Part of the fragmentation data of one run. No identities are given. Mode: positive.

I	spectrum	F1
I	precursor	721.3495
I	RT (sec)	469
 ProductMz  intensity
  599.3863        100
  661.3876         88
  539.3704         74
  662.3887         72
  540.3692         67
  659.4114         61
  557.3764         48
  617.4072         41
  660.4116         36
  677.4209         33
  459.2738         32
  600.3916         31
  417.2741         31
  361.1985         28

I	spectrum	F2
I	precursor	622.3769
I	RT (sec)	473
 ProductMz  intensity
  288.9241        100
  620.4745         78
  275.2385         71
  183.1709         69
  123.1151         62
  195.1388         59
  330.1852         54
  220.2204         53
  331.2052         48
  352.8896         48
  619.3351         48
  469.9284         47
  590.4367         46
  449.9609         46

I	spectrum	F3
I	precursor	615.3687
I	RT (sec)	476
 ProductMz  intensity
  613.4626        100
  203.0481         64
  613.3375         60
  603.5629         35
  173.1349         34
  356.2612         31
  220.9384         31
  572.3104         29
  420.2756         28
  225.0113         27
  236.9724         26
  260.1330         25
  503.7507         25
  407.2168         24

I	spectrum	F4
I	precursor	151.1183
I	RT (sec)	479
 ProductMz  intensity
  135.1036        100
  134.1004         34
  136.1055         33
  120.0797         14
  128.9644         12
  108.0830         12
  106.0634         11
  137.1285         11
  149.0230         10
  121.0815          9
  117.0675          9
  149.1075          9
  107.0801          8
  130.0421          8

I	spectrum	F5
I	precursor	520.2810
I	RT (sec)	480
 ProductMz  intensity
  448.3007        100
  334.2351         95
  449.2991         52
  335.2374         27
  388.8563         23
  517.3682         23
  107.9755         23
  237.1827         23
  159.0286         23
  518.3224         21
  359.3359         19
  450.3039         19
  368.2113         18
  477.2280         17

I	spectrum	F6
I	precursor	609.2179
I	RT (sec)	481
 ProductMz  intensity
  591.2613        100
  513.2349         88
  605.3876         75
  549.2441         70
  550.2586         70
  559.2275         66
  531.2422         65
  542.3120         65
  549.2870         56
  461.2397         54
  394.3524         53
  336.9324         51
  515.2336         51
  437.2228         48

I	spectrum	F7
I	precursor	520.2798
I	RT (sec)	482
 ProductMz  intensity
  334.2357        100
  448.3018         84
  449.3034         65
  292.1875         47
  316.2298         32
  503.3105         27
  434.2783         26
  518.3401         25
  450.3112         25
  419.3137         21
  406.2574         20
  411.6977         20
  174.0576         20
  477.2529         20

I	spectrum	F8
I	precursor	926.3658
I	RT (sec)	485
 ProductMz  intensity
  908.4330        100
  876.4092         99
  922.9983         73
  794.3129         70
  409.2035         65
  277.0730         49
  299.1471         46
  475.2230         46
  848.4432         45
  909.4368         44
  922.0065         43
  877.4106         43
  894.4032         43
  795.3066         39

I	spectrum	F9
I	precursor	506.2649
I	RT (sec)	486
 ProductMz  intensity
  446.2862        100
  503.3139         84
  311.1580         77
  502.9019         75
  114.0581         67
  306.2433         65
  254.0937         64
  437.2383         64
  214.1043         63
  373.2364         61
  234.2358         58
  420.2953         57
  389.1302         54
  223.1021         52

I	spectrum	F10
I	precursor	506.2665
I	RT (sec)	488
 ProductMz  intensity
  420.2786        100
  446.2880         94
  422.2799         68
  306.2711         67
  417.8435         67
  286.1605         63
  486.3451         61
  331.0272         60
  403.2513         60
  345.2134         59
  504.2842         59
  421.3728         55
  289.6815         54
  463.2706         54

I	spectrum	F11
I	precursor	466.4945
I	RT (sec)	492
 ProductMz  intensity
  160.0608        100
  194.9324         93
  277.2710         88
  463.7779         86
  429.2290         82
  431.3461         82
  383.1830         80
  404.6940         80
  450.3390         80
  463.2677         80
  171.1348         79
  266.2099         79
  406.1642         75
  431.2676         75

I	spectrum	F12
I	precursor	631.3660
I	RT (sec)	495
 ProductMz  intensity
  203.0530        100
  613.4057         39
  614.4006         29
  412.3643         18
  411.3604         13
  204.0577         11
  451.3548          9
  615.4143          9
  586.0261          9
  317.2954          8
  424.9016          8
  231.0432          8
  362.9181          8
  147.1264          7

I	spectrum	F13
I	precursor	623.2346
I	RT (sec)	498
 ProductMz  intensity
  559.2313        100
  551.2653         55
  550.2546         54
  605.2741         50
  549.2480         45
  477.2304         44
  531.2368         41
  485.2391         39
  503.2496         35
  606.2662         34
  516.2616         33
  515.2512         31
  532.2454         31
  449.2289         30

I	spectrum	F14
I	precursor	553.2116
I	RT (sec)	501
 ProductMz  intensity
  550.6385        100
  551.3527         97
  551.6342         75
  283.8588         66
  419.1881         65
  550.8005         64
  212.8972         62
  288.9192         62
  165.0883         61
  551.4404         60
  203.1331         57
  551.2629         57
  493.3182         55
  536.3602         55

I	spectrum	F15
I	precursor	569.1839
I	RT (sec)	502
 ProductMz  intensity
  362.9315        100
  456.8473         34
  226.9631         33
  530.8285         32
  413.7533         30
  538.2849         29
  284.2381         28
  397.2997         27
  158.9642         26
  257.0798         26
  310.9117         26
  255.1758         25
  527.4601         25
  475.8232         25

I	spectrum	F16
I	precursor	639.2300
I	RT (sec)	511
 ProductMz  intensity
  637.3088        100
  581.2405         51
  525.1818         44
  521.2585         39
  393.0878         37
  538.2621         35
  226.9515         35
  337.0267         34
  239.0464         33
  492.2186         33
  163.0153         29
  503.2503         29
  466.2344         28
  465.2245         25

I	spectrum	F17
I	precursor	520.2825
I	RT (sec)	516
 ProductMz  intensity
  518.3456        100
  406.2551         21
  155.1036         19
  144.0775         18
  452.3217         17
  223.0602         16
  407.2759         16
  147.1191         16
  420.2803         15
  193.1588         15
  173.0768         14
  492.2910         13
  517.4562         13
  226.9487         13

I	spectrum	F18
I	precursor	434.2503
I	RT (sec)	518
 ProductMz  intensity
  249.1484        100
  148.1321         98
  311.2998         92
  431.1608         92
  432.2575         86
  265.1851         85
   80.0737         75
  431.2601         75
  186.0828         73
  417.7498         73
  149.0208         71
  374.2703         71
  417.3189         71
  321.1761         68

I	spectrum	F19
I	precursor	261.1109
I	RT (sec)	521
 ProductMz  intensity
  259.1098        100
  192.9548         78
  147.0809         75
  131.0059         66
  231.9065         66
  203.0916         64
  224.1407         63
  203.1738         58
  165.9568         55
  217.0902         55
  182.1150         53
  223.9412         52
  193.2396         51
  259.2823         41

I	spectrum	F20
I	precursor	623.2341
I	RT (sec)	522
 ProductMz  intensity
  550.2563        100
  559.2349         84
  551.2631         73
  605.2761         60
  531.2380         57
  606.2800         42
  476.2203         41
  485.2328         40
  549.2477         39
  552.2664         35
  533.2498         34
  477.2276         29
  532.2437         25
  515.2428         23

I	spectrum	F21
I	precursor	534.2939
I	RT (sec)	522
 ProductMz  intensity
  406.2559        100
  292.1876         66
  210.1175         37
  275.1771         36
  292.9280         34
  107.9650         32
  284.3093         31
  293.1921         31
  333.0031         29
  294.1960         29
  532.3453         28
  229.0761         27
  251.1973         26
  460.1075         26

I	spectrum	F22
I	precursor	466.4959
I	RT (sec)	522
 ProductMz  intensity
  446.3696        100
  428.3568         87
  109.1029         82
  179.1796         78
  334.2787         78
  136.1168         75
  199.0797         75
  371.2445         75
  445.3689         75
  175.1089         73
  389.3111         73
  401.0930         72
  401.2086         67
  243.9536         64

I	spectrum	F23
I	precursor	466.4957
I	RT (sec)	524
 ProductMz  intensity
  447.3893        100
  463.7839         90
  434.3728         87
  410.3631         85
  214.2490         84
  266.2099         82
  367.2224         82
  275.2775         79
  403.2991         77
  329.2414         74
  345.1653         74
  270.9768         73
  243.2920         71
  262.9253         71

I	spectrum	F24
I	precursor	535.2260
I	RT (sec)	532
 ProductMz  intensity
  507.2755        100
  520.3931         71
  533.2564         53
  324.1356         45
  533.4168         42
  461.2246         41
  507.1948         41
  532.3578         40
  435.2535         38
  533.3755         38
  451.1895         37
  321.2835         37
  434.2075         36
  425.9557         35

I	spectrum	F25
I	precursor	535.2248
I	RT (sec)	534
 ProductMz  intensity
  435.2522        100
  507.2716         72
  447.2154         44
  506.2245         34
  433.2072         31
  508.2688         30
  448.2213         29
  434.2386         28
  436.2536         22
  520.3992         21
  507.2297         21
  420.2343         20
  509.2799         18
  406.2012         17

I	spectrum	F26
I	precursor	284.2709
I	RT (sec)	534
 ProductMz  intensity
  282.2799        100
  189.0092         62
  229.2296         60
  158.1515         54
  266.2782         54
   97.1001         49
  189.9019         46
  184.1070         44
  129.9875         42
  102.0913         39
  247.1647         39

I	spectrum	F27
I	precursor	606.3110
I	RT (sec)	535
 ProductMz  intensity
  535.2817        100
  533.2545         90
  520.3267         66
  448.2213         55
  604.3912         53
  520.2350         49
  536.2759         48
  307.1527         44
  535.3223         41
  451.8909         38
  222.0692         37
  446.2666         37
  223.1675         36
  474.2504         36

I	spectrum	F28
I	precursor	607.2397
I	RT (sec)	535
 ProductMz  intensity
  533.2522        100
  535.2706         92
  536.2662         52
  534.2598         52
  519.2454         33
  578.2566         28
  580.2947         25
  447.2153         23
  461.2343         23
  406.2560         23
  447.9121         21
  507.2599         20
  460.2220         19
  604.4117         19

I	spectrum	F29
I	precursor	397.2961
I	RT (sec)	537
 ProductMz  intensity
  156.1465        100
  238.2206         94
  366.2554         86
  220.9325         81
  271.1641         77
  319.1796         73
  102.0955         70
  385.2553         70
  174.0813         62
  162.0891         61
  189.1681         58
  313.1657         58
  327.1929         58
  238.9520         56

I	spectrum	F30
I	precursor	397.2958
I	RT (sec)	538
 ProductMz  intensity
  395.3650        100
  274.1704         65
  218.1236         62
  377.3230         62
  223.1266         61
  165.0766         60
  231.0835         56
  394.2305         54
  362.2879         52
  373.2607         50
  257.1259         45
  259.1525         45
  395.2785         35

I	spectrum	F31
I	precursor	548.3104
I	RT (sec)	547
 ProductMz  intensity
  292.1897        100
  406.2521         60
  190.0888         50
  265.9704         47
  421.2676         46
  199.0267         45
  246.1840         44
  482.2744         44
  365.7494         43
  529.3696         42
  341.8513         41
  545.3763         41
  286.9864         39
  344.1800         36

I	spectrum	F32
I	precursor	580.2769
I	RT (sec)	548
 ProductMz  intensity
  406.2556        100
  226.9566         59
  407.2653         40
  520.3221         39
  447.9115         35
  521.3098         28
  292.1834         26
  406.6918         24
  576.8802         24
  499.3585         23
  325.0539         21
  145.1093         21
  514.7964         20
  519.3340         20

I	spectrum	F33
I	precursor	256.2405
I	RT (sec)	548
 ProductMz  intensity
  158.1069        100
  238.2547         96
  154.0185         92
  182.9433         90
  219.2269         88
  156.1741         84
  186.9340         80
  254.0534         80
  162.9948         75
  129.0935         73

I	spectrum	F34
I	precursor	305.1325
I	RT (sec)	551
 ProductMz  intensity
  289.0734        100
  235.0016         98
  294.1730         89
  303.0947         87
  237.1199         85
  303.2644         79
  303.1489         74
  303.1986         74
  193.0188         68
  211.8607         66
  261.1678         66

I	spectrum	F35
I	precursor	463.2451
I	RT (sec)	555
 ProductMz  intensity
  393.2115        100
  149.0246         93
  331.0598         83
  351.2054         80
  461.4910         80
  428.3442         78
  268.9991         76
  399.7949         76
  240.8868         74
  383.3007         74
  116.0513         72
  298.1333         70
  245.2261         69
  179.0642         67

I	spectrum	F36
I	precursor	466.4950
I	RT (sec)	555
 ProductMz  intensity
  463.2833        100
  463.7825         78
  151.1308         48
  293.1874         46
  462.4543         45
  281.1719         44
  226.9582         43
  240.2672         43
  117.0870         42
  265.9737         41
  270.3197         41
  404.3558         41
  128.9578         40
  405.3165         38

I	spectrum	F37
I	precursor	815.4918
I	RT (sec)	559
 ProductMz  intensity
  158.9610        100
  813.5057         80
  813.5768         74
  311.1342         73
  455.2827         72
  812.5302         72
  159.1141         64
  186.8876         64
  669.7654         64
  430.9474         62
  226.9481         61
  322.1547         61
  222.1112         59
  615.2624         59

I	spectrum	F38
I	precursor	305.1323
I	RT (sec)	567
 ProductMz  intensity
  164.1577        100
   90.9795         84
  149.0300         73
  271.7317         73
  222.9068         72
  303.1129         70
  292.1802         64
  303.1937         64
  156.8935         63
  238.9094         63
  147.1151         60
  219.8578         58
  171.0629         54
  265.2283         52

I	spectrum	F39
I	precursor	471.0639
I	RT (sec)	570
 ProductMz  intensity
  469.2895        100
  172.1138         85
  200.9547         33
  265.9568         31
  469.3750         30
  226.9636         28
  399.1619         28
  468.5396         28
  146.0688         23
  443.2824         21
  171.1140         20
  424.1947         20
  209.1606         20
  269.9948         20

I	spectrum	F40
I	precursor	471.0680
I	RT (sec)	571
 ProductMz  intensity
  172.1162        100
  116.0532         18
  128.1425         16
  469.2896         14
  288.0369         13
  128.9569         13
  468.5329         12
  173.1156         11
  468.3008         11
  200.9554          9
  467.5405          9
  286.0361          9
  319.2167          9
  174.1077          8

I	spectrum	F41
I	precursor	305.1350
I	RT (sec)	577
 ProductMz  intensity
  303.1351        100
  150.0264         68
  218.1603         68
  149.0192         67
  212.2345         62
  215.1237         62
  167.0393         61
  302.1200         56
  205.1058         45

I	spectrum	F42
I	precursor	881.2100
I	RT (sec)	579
 ProductMz  intensity
  471.1035        100
  473.1024         90
  472.1068         31
  172.1147         28
  475.0998         20
  116.0506         14
  286.0424         11
  474.1031         11
  226.9533          9
  531.4822          9
  446.9745          9
  476.0986          9
  548.3226          9
  456.5098          8

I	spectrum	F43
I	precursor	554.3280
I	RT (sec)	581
 ProductMz  intensity
  551.3518        100
  543.3724         63
  551.8943         55
  543.8822         52
  551.6316         49
  552.3903         44
  174.1587         39
  222.1429         39
  232.1268         39
  299.9343         39
  169.0920         38
  265.9584         38
  254.1493         37
  424.3118         37

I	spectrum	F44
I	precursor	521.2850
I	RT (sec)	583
 ProductMz  intensity
  142.9353        100
  485.8006         65
  518.3375         64
  411.1904         59
  518.8262         57
  140.9608         55
  188.1079         53
  412.1469         50
  518.3958         50
  471.8374         49
  439.1520         46
  518.5378         46
  252.1268         45
  470.8569         45

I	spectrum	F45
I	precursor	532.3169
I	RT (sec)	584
 ProductMz  intensity
  530.3864        100
  529.4107         68
  530.4913         61
  360.2546         59
  521.8720         53
  380.2903         50
  528.4055         49
  242.9219         47
  371.1815         46
  529.8137         45
  435.3004         44
  497.8177         43
  398.1243         42
  448.9207         42

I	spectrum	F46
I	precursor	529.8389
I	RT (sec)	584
 ProductMz  intensity
  527.3936        100
  298.1768         66
  393.2131         65
  463.2174         58
  527.8477         56
  155.1007         53
  265.9687         50
  495.8576         50
  355.2235         49
  221.1383         48
  525.2839         48
  302.9157         47
  497.3029         46
  492.3040         45

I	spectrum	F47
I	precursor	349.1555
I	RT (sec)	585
 ProductMz  intensity
  347.1783        100
  160.1339         60
  124.0435         57
  159.0055         52
  226.9457         51
  347.3094         48
  347.1409         48
  197.9916         45
  259.2570         44
  347.2770         40
  191.0713         38
  347.2379         37
  333.1113         36

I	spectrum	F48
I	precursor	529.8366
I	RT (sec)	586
 ProductMz  intensity
  527.3899        100
  527.2922         85
  253.3201         63
  276.1526         63
  158.9640         62
  337.1614         60
  521.1012         60
  498.8004         59
  214.1564         58
  406.7420         58
  527.4257         54
  176.0656         53
  362.1840         49
  361.2645         48

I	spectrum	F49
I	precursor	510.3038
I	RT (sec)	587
 ProductMz  intensity
  508.5857        100
  507.3328         78
  508.3417         32
  471.1047         32
  373.7186         24
  507.8077         22
  472.1066         22
  442.3107         21
  473.0978         21
  499.8546         19
  507.4383         17
  417.2528         16
  481.7609         15
  144.0821         15

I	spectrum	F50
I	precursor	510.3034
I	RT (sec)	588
 ProductMz  intensity
  508.5831        100
  508.3362         25
  507.3094         12
  471.1100         12
  499.3508         12
  507.7957         11
  472.1021         10
  499.8575         10
  172.1146         10
  199.1293          9
  210.1165          9
  314.2421          9
  411.2513          8
  227.2299          8

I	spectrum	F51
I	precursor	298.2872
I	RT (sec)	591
 ProductMz  intensity
  252.8831        100
  258.2838         98
  271.7136         95
  257.2648         93
  218.1841         86
  129.0837         76
  184.8902         69
  266.2223         67
  279.2689         65
  281.0871         65
  196.1509         64
  296.3174         45

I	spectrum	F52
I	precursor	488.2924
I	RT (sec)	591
 ProductMz  intensity
  485.2939        100
  477.3504         79
  485.7834         63
  216.9281         54
  485.2565         54
  377.2089         53
  353.0601         52
  473.2099         52
  186.8948         51
  337.1429         48
  359.2062         48
  443.1063         48
  260.1192         47
  351.2031         47

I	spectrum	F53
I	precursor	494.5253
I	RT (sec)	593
 ProductMz  intensity
  226.9539        100
  462.2764         62
  302.2690         57
  463.2565         49
  287.2310         48
  288.9222         48
  294.9463         47
  478.4478         43
  492.5508         43
  491.3629         42
  116.0553         41
  362.9184         41
  492.2762         41
  215.7867         39

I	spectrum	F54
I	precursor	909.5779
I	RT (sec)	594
 ProductMz  intensity
  226.9509        100
  702.8596         60
  906.7149         39
  160.0228         33
  634.8746         33
  191.1478         28
  865.7356         28
  430.9534         27
  152.0460         27
  499.9862         26
  481.5507         25
  314.9303         25
  576.3791         25
  847.1104         25

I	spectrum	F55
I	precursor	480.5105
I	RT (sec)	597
 ProductMz  intensity
  226.9405        100
  316.1797         89
  345.9391         76
  474.2989         72
  276.9377         70
  373.2257         67
  477.7758         65
  411.1046         59
  441.2975         59
  477.3384         59
  343.9622         58
  446.7929         58
  279.1803         57
  478.1847         57

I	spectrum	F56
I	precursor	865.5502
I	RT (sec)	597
 ProductMz  intensity
  116.0601        100
  243.9485         79
  861.7823         79
  158.9609         76
  819.0532         74
  821.0644         74
  157.8067         73
  847.6251         73
  864.0206         73
  362.9239         71
  472.1349         71
  243.1653         68
  298.9211         68
  301.2060         68

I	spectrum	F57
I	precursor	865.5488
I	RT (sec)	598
 ProductMz  intensity
  226.9508        100
  471.1056         79
  862.5371         63
  473.0917         59
  362.9294         56
  863.5435         56
  281.0448         47
  432.1743         45
  483.1612         41
  466.5356         40
  326.9103         40
  178.0860         39
  171.1119         38
  583.8766         38

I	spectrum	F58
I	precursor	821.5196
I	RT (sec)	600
 ProductMz  intensity
  226.9549        100
  536.5868         55
  265.9673         43
  772.7751         36
  379.9205         35
  599.1874         32
  317.9655         30
  334.9418         30
  817.5799         29
  818.5271         29
  275.8927         28
  467.3662         28
  244.9247         27
  786.5521         27

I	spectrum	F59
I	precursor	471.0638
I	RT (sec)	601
 ProductMz  intensity
  469.2889        100
  172.1174         79
  173.1163         49
  469.3822         45
  270.9738         43
  200.9519         40
  469.1977         38
  466.5349         38
  372.0752         33
  193.1742         31
  362.2399         27
  468.3921         27
  171.0582         26
  343.1672         26

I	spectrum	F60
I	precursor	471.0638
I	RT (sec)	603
 ProductMz  intensity
  128.1418        100
  116.0530         98
  172.1173         97
  469.3871         89
  265.9627         88
  469.2960         88
  395.1687         60
  173.1237         48
  469.2407         48
  226.9536         44
  268.0189         44
  284.0193         43
  405.2020         43
  208.0790         42

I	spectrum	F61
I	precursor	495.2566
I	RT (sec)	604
 ProductMz  intensity
  226.9527        100
  362.9281         34
  492.5428         27
  270.3141         17
  189.1689         16
  327.2357         16
  142.0511         16
   90.9778         14
  158.9648         14
  207.0985         14
  459.2312         14
  398.2076         14
  243.2842         14
  493.5393         14

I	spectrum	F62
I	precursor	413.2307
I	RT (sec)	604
 ProductMz  intensity
  301.1463        100
  371.1583         61
  410.4700         47
  395.3647         46
  352.2819         45
  411.3376         41
  411.3684         41
  316.2836         39
  109.1014         39
  277.1772         38
  201.0280         37
  158.9653         35
  169.2130         35
  226.9564         33

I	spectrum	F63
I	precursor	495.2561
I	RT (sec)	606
 ProductMz  intensity
  226.9517        100
  158.9622         34
  492.2863         24
  108.0850         23
  144.0737         20
  253.0718         19
  492.8233         19
  396.1654         19
  492.5443         17
  493.2670         17
   90.9739         17
  453.3683         17
  481.2540         17
  362.9283         16

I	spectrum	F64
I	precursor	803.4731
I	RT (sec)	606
 ProductMz  intensity
  413.2660        100
  414.2693         19
  301.1408         10
  226.9540         10
  158.9621          5
  430.9150          5
  375.2398          5
  410.4742          4
  302.1493          4
  800.4651          4
  532.8998          4
  465.2175          4
  447.2656          4
  419.2785          4

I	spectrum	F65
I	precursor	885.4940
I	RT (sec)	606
 ProductMz  intensity
  495.3000        100
  413.2683         26
  473.1091         22
  496.3011         20
  226.9513         19
  414.2750         18
  495.5751         16
  497.3030         14
  494.5643         12
  266.2081         11
  430.9134         10
  200.9546         10
  594.4548         10
  783.4324         10

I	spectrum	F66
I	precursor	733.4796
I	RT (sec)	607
 ProductMz  intensity
  226.9555        100
  159.9763         38
  305.1767         33
  378.9058         33
  731.5916         33
  295.2389         32
  498.8926         31
  316.1876         31
  120.9877         30
  255.9344         30
  430.9090         30
  690.4734         30
  731.8152         30
  698.9581         29

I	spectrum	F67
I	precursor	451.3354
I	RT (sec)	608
 ProductMz  intensity
  413.2640        100
  449.3038         76
  381.2971         65
  449.2720         56
  226.9531         51
  313.1526         50
  330.1606         46
  382.3020         45
  358.1839         42
  318.2287         39
  414.2669         38
  283.2581         37
  228.2284         35
  413.8655         35

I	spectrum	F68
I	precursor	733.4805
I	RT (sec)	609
 ProductMz  intensity
  329.2479        100
  455.2785         82
  730.4828         70
  700.4424         61
  320.2407         60
  502.4360         60
  327.8943         58
  470.3094         58
  597.8209         58
  459.8705         56
  269.9933         55
  510.2481         55
  525.3824         55
  160.9643         54

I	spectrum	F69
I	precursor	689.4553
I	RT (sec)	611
 ProductMz  intensity
  687.2100        100
  686.4347         86
  685.4284         71
  129.9902         63
  226.9469         63
  150.1225         61
  637.9418         58
  458.2926         56
  552.8467         53
  495.2501         50
  133.9786         49
  488.9345         49
  542.1398         48
  371.1497         46

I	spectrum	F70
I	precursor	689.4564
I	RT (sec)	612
 ProductMz  intensity
  686.4431        100
  226.9491         93
  687.3854         78
  189.0559         74
  293.2314         72
  259.9117         70
  608.4753         70
  362.9262         66
  396.9087         65
  256.9628         62
  279.1303         62
  602.2781         61
  422.2316         58
  158.9583         57

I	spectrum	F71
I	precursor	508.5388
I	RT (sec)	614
 ProductMz  intensity
  441.2905        100
  437.2566         80
  471.1054         67
  416.9859         65
  197.9779         64
  188.0994         63
  257.2974         62
  506.3096         62
  308.8007         60
  301.1398         58
  483.3006         56
  172.1126         55
  463.9518         55
  505.3344         55

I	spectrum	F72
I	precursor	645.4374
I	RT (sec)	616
 ProductMz  intensity
  471.1054        100
  643.3572         88
  473.1035         82
  316.7034         74
  375.2097         73
  289.1337         71
  306.9056         70
  362.9276         68
  428.2708         68
  376.2472         67
  108.0830         64
  172.1131         64
  352.9045         64
  642.4062         62

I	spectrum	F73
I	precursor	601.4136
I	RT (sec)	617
 ProductMz  intensity
  214.1538        100
  598.3987         99
  294.1447         80
  275.1621         77
  564.8426         76
  333.9657         75
  189.1596         73
  430.9157         69
  595.5485         66
  305.1406         65
  341.3688         65
  559.5639         65
  247.1741         63
  344.9068         63

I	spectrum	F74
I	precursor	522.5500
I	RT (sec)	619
 ProductMz  intensity
  520.5770        100
  520.8286         83
  270.3153         72
  361.1926         65
  455.0972         61
  418.2130         60
  520.3264         58
  212.2565         56
  519.3617         56
  268.3106         55
  389.8442         55
  519.2978         54
  150.1242         52
  308.9225         52

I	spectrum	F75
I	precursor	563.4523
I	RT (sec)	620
 ProductMz  intensity
  226.9520        100
  362.9264         60
  294.9345         53
  158.9605         47
  430.9110         45
  561.3798         39
  561.3186         29
  561.4614         26
  559.8559         24
  394.3479         22
  528.3296         21
  560.5660         20
  561.5027         20
  457.1249         20

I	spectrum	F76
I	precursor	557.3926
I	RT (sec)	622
 ProductMz  intensity
  554.3602        100
  555.3646         64
  283.2138         59
  458.7692         55
  501.4362         52
  200.9624         48
  226.9627         48
  283.9107         48
  354.0193         48
  471.7503         48
  529.8915         48
  216.9262         46
  469.3120         46
  555.8533         46

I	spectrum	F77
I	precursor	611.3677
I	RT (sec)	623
 ProductMz  intensity
  226.9510        100
  609.3481         91
  270.9780         63
  608.9697         61
  272.6988         54
  577.2841         54
  138.0874         52
  282.3198         52
  388.2357         52
  243.9378         50
  428.3068         50
  538.8444         50
  576.3658         50
  353.2925         49

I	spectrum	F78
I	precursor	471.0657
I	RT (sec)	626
 ProductMz  intensity
  469.3883        100
  469.2580         24
  172.1147         24
  173.1138         20
  469.2877         16
  129.9944         11
  166.0977         11
  427.3075         11
  332.8362         10
  385.6963         10
  265.9701         10
  428.2788          9
  468.5616          9
  172.1466          9

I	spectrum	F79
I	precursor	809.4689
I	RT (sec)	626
 ProductMz  intensity
  721.4474        100
  722.4461         59
  301.0922         59
  569.3134         39
  385.1866         38
  625.4017         36
  182.0612         35
  570.3329         34
  497.3147         33
  150.1270         33
  791.5319         32
  443.1915         30
  250.1043         29
  750.9673         29

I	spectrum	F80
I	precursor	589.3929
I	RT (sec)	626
 ProductMz  intensity
  313.2780        100
  460.3039         71
  484.7892         67
  270.9771         61
  299.1202         61
  184.8881         60
  441.3003         60
  131.0946         59
  200.1000         59
  437.1766         59
  554.8755         58
  300.9778         57
  322.2398         57
  337.1512         57

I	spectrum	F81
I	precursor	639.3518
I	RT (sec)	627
 ProductMz  intensity
  283.2633        100
  226.9547         58
  311.2939         57
  150.1264         44
  271.1605         42
  150.1050         34
  570.3231         33
  631.4593         33
  631.8943         33
  192.1347         32
  135.0974         31
  534.1447         31
  574.3774         31
  160.9687         31

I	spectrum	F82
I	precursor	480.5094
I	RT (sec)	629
 ProductMz  intensity
  441.2987        100
  442.2987         70
  439.2792         25
  441.1470         21
  185.8936         20
  275.9061         20
  308.8437         20
  478.2812         20
  414.2860         18
  466.4250         18
  226.9600         18
  158.9648         17
  184.8925         16
  265.1407         16

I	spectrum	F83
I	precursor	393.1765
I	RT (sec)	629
 ProductMz  intensity
  210.0835        100
  191.1795         92
  256.9665         77
  391.1673         75
  226.9498         64
  260.0501         64
  263.0941         59
  391.2357         51
  390.2682         39

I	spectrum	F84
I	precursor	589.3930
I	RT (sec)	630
 ProductMz  intensity
  226.9491        100
  586.5151         79
  587.5496         73
  173.0759         70
  464.7348         68
  553.3956         65
  302.0088         64
  553.8730         61
  587.7944         60
  158.9615         57
  525.2921         57
  537.9062         57
  335.0338         55
  586.3820         55

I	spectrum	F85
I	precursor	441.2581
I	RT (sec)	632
 ProductMz  intensity
  438.2384        100
  439.2776         85
  371.1634         50
  372.1520         37
  439.2394         35
  115.0789         31
  384.2878         28
  306.8926         25
  149.1325         25
  438.2989         25
  398.1682         23
  238.8978         22
  372.1789         22
  301.1418         21

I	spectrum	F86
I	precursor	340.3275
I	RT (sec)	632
 ProductMz  intensity
  103.0370        100
  144.1408         98
  235.1243         96
  338.0561         92
  237.2248         90
  212.2351         88
  326.1787         80
  291.8751         72

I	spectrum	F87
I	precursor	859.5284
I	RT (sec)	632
 ProductMz  intensity
  441.2978        100
  442.3036         41
  859.5345         18
  226.9548         14
  857.5253          8
  545.3008          7
  416.2131          7
  741.5909          7
  158.9634          6
  265.9710          6
  116.0564          6
  538.3081          6
  439.2747          6
  542.9340          6

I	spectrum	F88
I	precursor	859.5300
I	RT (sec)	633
 ProductMz  intensity
  441.2979        100
  442.2998         36
  859.5398         13
  226.9524         11
  793.5468          7
  315.1597          6
  443.3040          5
  651.8638          5
  270.9717          5
  158.9645          5
  794.5558          4
  430.9126          4
  823.0349          4
  442.8793          4

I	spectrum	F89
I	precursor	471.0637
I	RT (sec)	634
 ProductMz  intensity
  116.0534        100
  172.1166         94
  469.3847         91
  265.9631         79
  286.0351         66
  441.2973         50
  469.2887         43
  442.3086         38
  270.2485         35
  200.9507         34
  459.2694         34
  283.1779         31
  227.0702         31
  265.9063         29

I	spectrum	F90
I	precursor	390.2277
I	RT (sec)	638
 ProductMz  intensity
  388.2380        100
  371.2261         36
  133.0845         36
  149.0302         34
  200.2247         32
  157.0483         30
  388.1949         28
  265.1476         27
  252.8730         26
   91.0536         26
  142.0818         25
  263.1558         24
  388.2968         24
  322.6771         23

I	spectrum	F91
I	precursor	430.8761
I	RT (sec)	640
 ProductMz  intensity
  226.9528        100
  158.9627         27
  429.3199         11
  429.2819          8
  311.2948          8
  428.2890          7
  227.9513          7
  149.0208          6
  289.2029          5
  293.9897          4
  416.2536          4
  362.9328          4
  374.2609          4
  289.1758          4

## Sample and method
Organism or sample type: Cyanobacteria
Acquired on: maXis
Preparation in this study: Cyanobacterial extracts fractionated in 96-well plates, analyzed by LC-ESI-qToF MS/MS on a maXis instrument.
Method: LC-ESI-qToF MS/MS, maXis
Dataset: Cyanobacteria
